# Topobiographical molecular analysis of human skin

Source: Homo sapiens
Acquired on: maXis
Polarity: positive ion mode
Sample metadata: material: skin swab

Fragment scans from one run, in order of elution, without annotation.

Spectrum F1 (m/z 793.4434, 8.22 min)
193.043 44
239.083 69
265.166 50
283.104 46
287.157 40
299.294 42
397.218 40
515.838 42
583.780 50
585.416 46
629.455 103
673.480 274
674.487 195
675.499 84
690.707 50
692.501 121
693.510 201
705.388 48
706.365 40
707.418 42
791.084 44
793.436 999

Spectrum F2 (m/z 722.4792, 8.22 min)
105.030 71
186.126 68
211.023 68
214.154 74
242.159 90
242.853 81
255.055 77
270.226 68
298.732 64
299.242 77
303.896 68
327.770 61
330.746 68
337.098 64
357.292 68
531.896 77
625.490 126
626.512 106
642.516 999
643.515 335
647.476 142
720.577 74

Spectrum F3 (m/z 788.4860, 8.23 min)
251.082 40
307.156 43
367.137 40
601.516 51
602.523 62
603.531 117
605.549 43
606.521 40
629.461 36
665.449 55
673.479 136
687.586 40
688.540 81
691.495 999
692.497 364
693.514 109
694.507 36
705.379 62
706.380 40
756.056 40
785.954 40
786.520 38

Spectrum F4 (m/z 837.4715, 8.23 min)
96.081 75
117.088 60
123.943 69
177.111 63
193.052 57
203.062 57
233.179 57
253.058 60
253.191 57
283.115 66
311.008 63
673.510 60
705.381 89
707.381 60
717.504 385
718.526 110
735.529 60
736.522 188
737.534 158
757.570 128
835.612 60
837.463 999

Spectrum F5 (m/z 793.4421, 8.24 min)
161.131 71
162.119 56
184.132 74
235.150 65
262.906 68
350.261 65
353.158 59
493.352 56
503.285 62
629.443 56
673.486 360
674.493 174
675.484 139
677.912 65
692.497 83
693.512 160
694.526 65
705.377 68
713.543 68
714.538 71
778.552 68
793.432 999

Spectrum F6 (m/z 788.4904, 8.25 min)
184.888 77
185.080 80
215.161 67
217.164 67
275.245 77
431.233 70
483.375 70
521.184 70
529.418 70
601.508 103
602.529 73
603.538 150
653.064 70
663.434 87
673.480 120
686.531 100
691.496 999
692.498 463
693.509 196
704.649 70
705.686 77
780.034 77

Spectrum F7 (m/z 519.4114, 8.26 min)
97.101 157
115.113 269
173.154 465
231.197 240
233.174 220
243.170 132
250.194 186
269.720 309
289.241 132
290.234 157
291.212 176
299.240 206
299.730 142
510.890 999
511.393 769
511.896 407
512.393 152
513.370 735
513.879 455
514.371 318
516.367 132
519.405 519

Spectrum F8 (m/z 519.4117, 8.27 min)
115.110 178
117.089 133
173.153 384
174.154 71
175.132 73
177.087 73
185.133 49
214.154 144
231.195 186
243.174 112
251.184 88
269.720 154
272.192 79
298.740 81
407.314 62
510.892 999
511.395 409
511.895 230
512.396 71
513.370 285
513.870 189
514.373 67

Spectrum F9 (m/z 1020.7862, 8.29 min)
102.101 32
117.093 27
173.152 119
174.157 24
175.135 45
231.194 49
232.163 24
268.125 25
269.873 27
289.243 27
308.244 25
309.841 30
313.903 26
337.101 22
347.278 20
361.003 29
361.195 25
657.475 19
853.588 25
1007.611 26
1015.065 25
1020.780 999

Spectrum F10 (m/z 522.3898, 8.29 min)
173.154 559
214.158 141
231.191 217
243.176 337
269.718 157
272.198 212
283.276 141
298.741 326
299.225 163
301.217 326
311.215 239
327.766 136
330.244 147
348.292 136
510.894 592
511.398 592
511.893 174
513.370 651
513.877 668
519.402 418
519.909 635
522.384 999

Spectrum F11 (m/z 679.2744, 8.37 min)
177.097 77
201.115 77
250.249 77
252.884 82
283.069 77
286.274 98
314.224 102
337.104 465
338.110 208
339.109 77
349.782 86
365.137 999
366.142 236
448.285 90
448.896 77
477.297 77
551.338 106
646.645 69
664.652 122
676.491 77
677.179 77

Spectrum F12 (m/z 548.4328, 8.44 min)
115.072 114
115.110 189
116.115 69
117.091 96
173.154 255
214.160 126
231.193 237
233.176 189
249.203 78
298.739 180
405.320 114
414.849 90
485.356 84
487.322 75
539.914 798
540.415 276
540.920 201
542.389 159
542.886 174
543.406 93
543.899 135
548.429 999

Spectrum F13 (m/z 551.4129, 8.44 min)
173.155 171
174.145 125
231.195 194
233.174 110
243.175 152
244.174 103
272.193 129
298.746 103
327.755 103
443.851 95
482.855 99
529.483 99
539.914 338
540.414 604
540.910 201
542.388 243
542.884 182
546.987 106
548.423 729
548.924 672
549.423 213
551.407 999

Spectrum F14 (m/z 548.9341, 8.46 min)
115.112 171
117.092 183
173.153 560
175.136 140
231.190 198
243.176 244
269.716 149
270.222 116
272.191 116
298.738 201
299.235 143
327.764 134
356.786 116
357.777 94
539.914 838
540.418 575
540.917 353
541.423 259
542.390 551
542.892 429
543.392 155
548.927 999

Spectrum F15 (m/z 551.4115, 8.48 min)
115.111 133
173.154 246
214.154 62
231.194 80
243.176 63
269.719 55
289.230 65
298.743 73
299.241 55
301.716 46
539.915 365
540.416 286
540.916 121
541.416 120
542.390 304
542.892 97
543.389 101
543.895 48
548.426 351
548.929 513
549.428 308
551.405 999

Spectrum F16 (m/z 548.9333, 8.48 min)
115.113 107
117.090 169
173.153 336
174.155 101
231.195 169
233.172 116
243.178 118
269.717 216
270.222 96
272.193 118
290.236 83
298.736 113
327.760 139
347.281 84
371.238 105
539.914 741
540.416 999
540.915 195
541.422 135
542.391 339
542.894 292
548.926 797

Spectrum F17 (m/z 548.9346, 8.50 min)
115.073 71
115.111 168
117.089 69
173.154 354
175.138 123
231.200 149
251.183 66
273.169 64
298.744 116
299.240 69
327.763 66
463.383 97
539.501 85
539.914 999
540.415 606
540.918 240
541.423 88
541.909 73
542.390 375
542.888 259
543.405 76
548.928 861

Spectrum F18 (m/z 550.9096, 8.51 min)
115.112 60
117.092 83
173.153 277
175.133 79
214.157 82
231.196 85
233.177 58
241.196 57
243.177 61
249.206 59
269.717 95
289.238 67
298.744 51
539.915 520
540.417 384
540.919 114
542.391 231
542.894 348
543.394 140
548.427 590
548.926 449
550.904 999

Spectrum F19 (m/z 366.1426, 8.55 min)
129.896 76
151.097 127
152.977 69
157.129 105
184.891 73
194.940 69
243.098 149
282.961 69
361.687 73
366.138 999

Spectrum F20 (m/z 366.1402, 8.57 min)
193.195 83
243.091 78
252.890 83
254.842 95
361.210 83
363.110 83
366.138 999

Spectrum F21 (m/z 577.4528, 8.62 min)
115.110 112
117.093 73
167.922 73
173.151 195
214.158 79
231.190 189
239.244 93
241.207 79
261.110 79
272.205 106
301.216 76
315.261 96
337.102 185
419.775 76
568.934 814
569.434 533
569.949 268
570.435 79
571.413 199
571.921 109
572.917 83
577.448 999

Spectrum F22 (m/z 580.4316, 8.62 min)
105.034 127
115.079 113
115.110 184
117.088 207
173.154 287
243.945 123
311.211 118
327.756 132
328.775 123
330.247 141
360.278 118
365.125 132
423.327 132
568.932 339
569.432 452
569.933 170
571.420 283
571.918 188
577.444 547
577.952 876
578.449 231
580.433 999

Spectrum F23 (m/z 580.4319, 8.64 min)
107.968 74
115.112 116
117.089 85
173.154 196
175.134 145
231.198 186
233.176 112
269.718 114
272.197 93
330.242 110
347.269 74
568.933 401
569.439 564
569.942 182
570.442 118
571.413 232
571.914 203
572.412 108
577.448 480
577.947 670
578.451 438
580.426 999

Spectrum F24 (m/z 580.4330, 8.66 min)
115.112 171
117.091 67
159.138 60
173.153 258
174.156 59
233.174 135
243.174 70
269.722 121
272.196 106
298.738 145
301.219 94
347.282 61
359.265 65
568.932 382
569.439 431
569.932 124
571.410 301
571.915 142
577.447 649
577.949 802
578.450 398
580.428 999

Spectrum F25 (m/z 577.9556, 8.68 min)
115.111 89
117.089 89
173.153 234
174.155 72
175.133 113
231.194 129
233.173 76
269.721 106
270.221 97
289.243 58
298.744 64
327.760 80
347.281 55
488.332 59
568.934 666
569.437 504
569.934 167
570.438 58
571.411 154
571.913 206
572.414 93
577.951 999

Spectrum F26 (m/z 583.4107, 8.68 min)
115.116 82
173.152 122
214.158 192
231.199 77
243.174 56
269.873 59
289.233 70
330.251 59
369.256 66
371.236 75
543.389 63
571.417 108
571.914 204
572.415 77
572.925 113
575.203 56
579.400 89
579.924 507
580.426 999
580.929 589
581.429 307
583.407 403

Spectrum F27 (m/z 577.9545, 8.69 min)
115.111 146
117.091 71
173.154 329
175.132 68
214.154 74
231.196 146
233.175 111
241.200 85
243.177 82
269.721 160
270.222 109
289.237 83
298.740 115
327.766 87
568.934 732
569.437 480
569.936 193
570.435 95
571.416 297
571.913 138
572.416 68
577.950 999

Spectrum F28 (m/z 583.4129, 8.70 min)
115.111 74
117.087 68
173.155 155
178.099 58
185.135 58
244.181 56
289.239 60
302.698 54
456.323 56
571.412 106
571.908 299
572.403 82
572.430 159
572.919 112
579.441 56
579.925 720
580.427 999
580.491 64
580.749 58
580.927 684
581.431 165
581.539 62

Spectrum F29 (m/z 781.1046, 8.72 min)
101.098 63
115.113 94
117.090 212
117.118 55
173.153 239
174.157 60
185.134 71
191.161 55
231.193 94
233.173 108
339.107 63
356.792 66
385.817 68
429.283 58
440.364 58
646.977 63
670.217 58
773.070 89
778.835 66
779.479 66
779.578 71
781.097 999

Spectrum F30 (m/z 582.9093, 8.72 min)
173.155 88
217.178 35
231.197 81
272.192 60
273.928 37
301.213 42
330.250 37
371.239 54
426.819 34
429.284 34
447.297 38
518.324 34
571.416 149
571.914 133
572.423 103
579.924 510
580.026 37
580.428 999
580.930 362
581.280 37
581.398 78
582.908 338

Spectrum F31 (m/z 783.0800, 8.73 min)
115.111 42
117.091 34
173.153 151
175.131 57
185.135 41
191.164 35
214.157 34
231.189 52
233.174 47
267.146 39
269.721 47
289.238 52
327.768 47
365.133 45
423.306 38
439.822 44
662.488 34
776.081 48
780.593 999
781.098 791
781.275 38
783.075 739

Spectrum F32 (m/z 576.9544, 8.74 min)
107.970 166
115.111 201
173.154 122
186.118 105
231.194 305
269.722 192
272.193 109
290.228 105
298.743 192
327.761 113
337.113 144
387.296 105
395.335 118
568.934 999
569.437 571
569.624 113
569.942 310
570.432 126
571.410 183
571.912 257
572.920 109
574.394 148

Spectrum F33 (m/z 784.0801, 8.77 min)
115.110 125
173.153 72
174.157 95
175.162 60
231.193 147
234.185 57
289.241 102
338.123 72
365.134 170
369.263 77
475.830 60
487.317 85
609.664 60
773.582 67
780.596 777
781.096 925
781.182 77
781.594 999
781.807 70
781.962 65
782.093 432
784.073 757

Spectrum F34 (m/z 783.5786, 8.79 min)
115.110 61
117.091 55
173.152 236
174.153 61
175.133 101
233.173 57
289.236 55
298.740 92
365.135 94
366.141 64
772.068 57
772.564 47
773.075 68
779.579 50
780.067 52
780.384 47
780.592 909
781.017 62
781.094 999
781.300 52
781.598 531
783.570 692

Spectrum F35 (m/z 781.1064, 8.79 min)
115.113 629
116.115 210
117.091 430
173.153 999
175.135 600
231.195 240
233.172 400
265.959 220
289.242 430
327.752 230
328.266 220
329.225 240
335.743 220
365.130 250
429.278 340
458.355 280
540.420 230
563.382 340
610.877 240
772.570 390
774.116 230
779.580 220

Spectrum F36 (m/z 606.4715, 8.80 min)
115.109 97
117.095 55
173.154 55
175.139 55
269.721 62
270.706 62
272.193 59
293.230 59
309.227 55
328.266 55
336.753 67
365.137 89
469.010 59
469.811 57
472.867 62
538.436 57
597.947 149
598.299 82
598.449 131
598.956 109
601.006 57
606.466 999

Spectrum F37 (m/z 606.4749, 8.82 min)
115.109 105
117.090 55
159.140 32
173.153 140
231.196 50
233.177 65
269.719 39
278.727 35
298.743 51
299.228 32
328.259 35
369.256 38
436.160 36
539.909 32
597.954 221
598.455 222
598.966 75
599.464 69
600.428 77
600.935 44
601.421 50
606.466 999

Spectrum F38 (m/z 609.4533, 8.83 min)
115.111 234
117.090 145
145.121 67
173.155 212
214.155 106
231.196 163
269.723 99
328.263 67
369.256 91
385.802 118
423.369 86
445.297 69
597.953 365
598.451 234
598.954 145
599.463 123
600.428 261
600.935 128
606.470 999
606.971 377
607.475 360
609.450 560

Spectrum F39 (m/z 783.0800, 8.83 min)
97.107 49
115.112 123
117.091 93
118.095 88
173.150 146
174.164 127
175.133 114
243.941 60
269.716 72
292.131 60
313.196 51
354.853 63
496.817 65
560.427 51
603.426 56
737.495 60
772.586 63
779.252 58
780.295 53
780.590 621
781.096 999
783.073 825

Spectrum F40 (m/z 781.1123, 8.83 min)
101.063 277
115.111 999
116.117 313
117.091 506
173.152 758
174.158 277
175.135 662
233.180 506
241.201 349
255.162 253
269.726 265
307.241 265
308.251 289
365.129 674
545.363 313
674.800 277
737.821 265
749.559 289
773.064 361
777.066 301
778.552 277
778.586 277

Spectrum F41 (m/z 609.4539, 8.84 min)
115.112 79
117.091 102
173.155 161
174.157 43
175.128 44
231.195 102
232.196 46
233.171 90
269.718 98
270.221 42
356.782 42
597.956 208
598.457 237
598.961 136
599.451 66
600.431 111
600.931 96
601.433 80
606.467 677
606.969 772
607.472 419
609.446 999

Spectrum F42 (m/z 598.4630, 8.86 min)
115.111 419
116.115 213
117.093 296
133.087 161
173.153 999
231.195 245
232.195 174
243.175 219
244.168 168
269.717 587
272.195 341
289.237 271
290.234 193
291.216 419
295.259 245
347.276 251
356.793 232
359.258 168
365.136 219
406.310 238
523.378 193
552.828 174

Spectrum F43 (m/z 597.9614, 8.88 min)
115.110 390
116.120 135
117.091 207
173.152 630
174.155 165
214.156 126
231.195 423
233.173 171
241.201 135
243.180 174
269.722 147
270.230 150
270.736 138
272.195 237
291.217 129
298.734 234
301.217 111
327.758 228
356.785 168
359.764 126
423.335 102
597.956 999

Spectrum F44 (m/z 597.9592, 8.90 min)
115.112 350
117.090 113
173.153 619
231.195 260
233.176 253
241.194 113
269.719 173
270.219 140
272.701 133
289.234 123
291.214 137
298.741 276
299.741 120
301.216 137
301.723 250
327.762 210
328.266 300
357.283 137
359.253 127
405.318 153
443.843 120
597.954 999

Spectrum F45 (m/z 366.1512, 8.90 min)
112.087 760
135.051 919
207.893 879
219.034 760
226.949 799
243.094 599
247.882 879
254.883 999
284.294 919
364.217 760

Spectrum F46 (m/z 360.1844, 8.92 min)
105.036 109
106.037 44
106.950 53
107.967 41
141.106 46
163.076 999
164.081 117
165.077 53
268.301 46
317.889 51

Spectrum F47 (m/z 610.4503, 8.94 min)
115.113 104
117.089 70
173.152 128
175.140 60
214.156 99
243.175 109
272.197 68
289.231 96
330.235 74
598.457 144
598.964 164
599.944 72
600.436 147
601.426 92
606.971 178
607.464 169
607.878 67
607.921 62
607.966 86
608.447 137
608.945 999
610.449 96

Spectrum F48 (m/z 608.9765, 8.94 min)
115.114 65
147.056 65
173.155 221
231.199 126
233.173 85
269.720 100
289.235 95
298.745 71
299.249 108
327.764 74
347.278 78
365.139 82
597.951 230
598.458 305
598.962 121
599.460 110
600.434 134
605.457 80
605.954 80
606.466 944
606.972 999
607.470 401

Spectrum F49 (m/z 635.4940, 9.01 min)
131.088 57
141.109 57
173.154 55
175.171 67
243.180 97
269.722 57
289.200 67
289.240 57
291.219 121
328.263 62
357.273 62
378.263 67
422.832 57
438.335 59
501.886 67
563.369 59
597.396 62
626.978 235
627.476 94
629.452 121
633.440 57
635.490 999

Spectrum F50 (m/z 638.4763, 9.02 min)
117.090 121
123.945 74
143.078 77
173.153 204
175.130 158
212.189 80
231.194 93
270.224 77
301.227 74
369.264 93
386.795 90
434.303 87
484.845 87
486.346 84
531.888 77
626.983 152
627.475 121
629.445 179
635.489 804
635.988 999
636.492 470
638.467 612

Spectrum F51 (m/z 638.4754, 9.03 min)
115.113 84
117.090 88
173.153 255
174.162 39
231.195 101
233.176 55
243.178 51
269.722 75
301.228 42
330.242 41
601.424 46
620.647 42
626.983 168
627.478 155
627.987 59
628.487 80
629.458 152
635.489 743
635.990 892
636.491 589
636.933 43
638.471 999

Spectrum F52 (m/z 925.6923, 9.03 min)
107.969 40
115.077 40
185.119 30
227.099 35
233.183 30
251.086 40
300.223 41
311.218 30
445.323 32
521.381 37
582.451 37
586.007 32
640.944 32
757.676 45
789.994 32
849.696 34
922.012 999
922.137 38
922.372 40
923.013 498
924.006 104
925.696 64

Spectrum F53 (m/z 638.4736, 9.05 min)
115.112 63
117.092 80
173.154 123
174.154 38
175.133 73
233.174 52
270.214 53
289.241 44
298.739 39
327.757 39
463.359 40
626.976 199
627.478 131
627.975 121
628.471 51
628.997 40
629.453 66
629.951 91
635.491 847
635.993 999
636.493 493
638.469 931

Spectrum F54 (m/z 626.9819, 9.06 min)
115.110 177
173.154 648
174.154 129
214.156 106
231.196 158
233.175 213
243.180 145
269.720 190
270.229 90
270.727 155
272.196 197
272.696 106
289.233 132
291.213 177
307.749 97
309.229 116
328.258 168
424.338 148
465.350 100
625.082 100
625.132 145
626.980 999

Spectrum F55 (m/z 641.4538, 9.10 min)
115.112 36
173.154 55
175.130 40
214.156 38
231.193 64
272.695 41
301.220 37
302.231 26
311.211 31
331.231 33
371.237 32
389.276 38
399.973 31
505.345 45
629.451 74
629.955 144
637.967 999
638.467 894
638.972 397
639.470 212
639.921 36
641.448 407

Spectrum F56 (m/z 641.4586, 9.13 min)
115.112 71
173.154 89
214.153 115
243.181 56
272.698 49
359.262 43
371.246 38
427.300 44
485.333 35
619.463 35
629.451 136
629.952 55
630.953 43
631.471 35
637.969 822
638.136 38
638.251 38
638.468 999
638.970 497
639.471 241
639.678 34
641.449 320

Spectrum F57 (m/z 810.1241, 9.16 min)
107.973 54
115.071 99
163.078 72
173.153 150
229.162 59
231.197 142
233.210 59
242.178 59
255.158 56
410.778 56
479.202 56
501.878 62
513.007 56
616.849 59
641.423 64
642.687 62
806.143 62
807.661 86
808.121 99
808.330 67
808.617 102
810.116 999

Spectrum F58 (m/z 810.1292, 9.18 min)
115.112 108
117.092 113
173.155 178
195.140 59
214.151 65
231.194 100
233.175 143
290.249 57
298.747 59
365.132 62
371.244 59
555.432 59
563.373 59
758.399 62
801.099 111
801.601 57
801.662 65
806.160 73
806.628 57
807.143 86
808.620 116
810.117 999

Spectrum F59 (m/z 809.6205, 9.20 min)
115.081 85
115.111 164
117.092 124
173.155 192
174.152 132
175.128 132
214.964 82
231.978 89
233.175 103
234.176 78
242.184 92
269.716 89
370.268 85
465.333 100
801.593 156
803.295 89
806.638 121
807.560 92
807.634 114
807.682 92
808.046 96
809.615 999

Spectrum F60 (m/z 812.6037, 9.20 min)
101.095 70
115.075 82
115.112 203
117.092 118
159.140 103
173.151 215
175.135 79
176.133 73
214.157 73
231.198 106
232.201 100
241.204 76
250.903 70
357.277 76
367.142 88
481.371 79
674.393 73
801.603 76
809.615 805
810.117 999
810.621 726
812.593 693

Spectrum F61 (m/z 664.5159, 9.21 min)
97.066 47
115.075 51
115.104 51
117.089 79
153.088 49
231.197 108
233.171 65
243.179 61
261.106 49
327.220 55
337.105 133
337.258 51
380.293 49
505.344 55
571.405 65
589.926 53
655.999 135
656.502 169
656.877 55
659.111 53
662.509 53
664.511 999

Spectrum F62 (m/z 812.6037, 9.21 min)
115.113 132
116.086 50
117.088 82
137.111 55
173.153 65
175.133 92
233.177 113
273.205 46
337.104 99
370.295 59
480.408 46
497.691 52
801.598 92
808.633 55
809.616 600
809.811 55
810.032 57
810.116 999
810.354 46
810.527 71
810.614 487
812.599 873

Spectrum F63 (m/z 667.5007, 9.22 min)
115.109 104
173.149 231
174.149 84
231.194 84
270.226 84
289.234 121
336.765 84
337.099 84
359.679 84
372.235 84
405.307 104
656.001 158
656.494 241
656.551 101
657.017 121
657.491 94
658.465 124
658.973 84
664.512 925
665.013 784
665.514 399
667.496 999
